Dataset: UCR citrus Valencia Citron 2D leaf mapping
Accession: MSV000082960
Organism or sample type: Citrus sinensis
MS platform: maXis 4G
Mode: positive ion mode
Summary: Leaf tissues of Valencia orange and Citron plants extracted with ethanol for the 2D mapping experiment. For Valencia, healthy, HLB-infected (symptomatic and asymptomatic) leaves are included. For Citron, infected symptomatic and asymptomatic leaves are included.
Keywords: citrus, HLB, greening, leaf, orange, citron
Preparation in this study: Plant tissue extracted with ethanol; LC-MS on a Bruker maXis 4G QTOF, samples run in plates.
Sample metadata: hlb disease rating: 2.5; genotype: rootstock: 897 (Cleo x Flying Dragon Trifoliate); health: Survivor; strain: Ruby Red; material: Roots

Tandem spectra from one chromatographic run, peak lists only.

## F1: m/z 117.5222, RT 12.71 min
over 60%: 76.936,92.945,94.945.

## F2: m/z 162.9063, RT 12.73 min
over 60%: 83.060,162.906. 25 to 60%: 81.068,118.967,122.095,123.078,129.967,147.068,148.089. 5 to 25%: 126.995,135.975,153.955.

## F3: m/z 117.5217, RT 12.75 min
over 60%: 92.946.

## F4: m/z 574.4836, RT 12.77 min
over 60%: 574.477. 5 to 25%: 127.047,198.027,345.241,346.238,484.726,533.684. up to 5%: 98.915,140.954,192.943,208.915,238.909,246.153,333.070,377.047,512.704,572.322,572.664.

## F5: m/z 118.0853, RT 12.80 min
over 60%: 118.086. 25 to 60%: 76.933. 5 to 25%: 101.950,115.965.

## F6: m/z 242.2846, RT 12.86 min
over 60%: 242.285. 5 to 25%: 125.065,155.064,178.963,187.041,189.052,197.993,198.223,199.077,217.976,218.026,222.911,227.080,233.909. up to 5%: 173.058.

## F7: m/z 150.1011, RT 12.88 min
over 60%: 150.102. 5 to 25%: 80.947,92.048,108.055,110.033,110.082,119.962,133.083,135.069.

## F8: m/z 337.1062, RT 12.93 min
over 60%: 337.103. 5 to 25%: 83.085,173.133,177.081,209.077,211.005,243.090,254.976,271.870,296.108,308.098,333.901,335.118.

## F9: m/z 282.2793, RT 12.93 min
over 60%: 282.282. 25 to 60%: 279.906. 5 to 25%: 80.952,90.976,97.092,115.961,144.071,162.907,192.877,200.093,230.859,240.268,241.886,243.884,251.899,259.904,261.871,268.138.

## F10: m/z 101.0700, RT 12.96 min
over 60%: 101.070. up to 5%: 82.930,97.007.

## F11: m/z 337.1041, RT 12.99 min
over 60%: 337.104. 5 to 25%: 81.069,82.947,97.097,157.102,163.147,272.054,310.030,320.258,321.819,324.086. up to 5%: 158.093,200.952,296.871,335.214.

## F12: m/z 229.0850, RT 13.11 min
over 60%: 229.087. 5 to 25%: 157.066,159.046,175.038,185.060,187.036. up to 5%: 119.051,138.100,140.975,153.069,163.039,163.969,168.059,173.059,176.040,181.976,189.843,203.100.
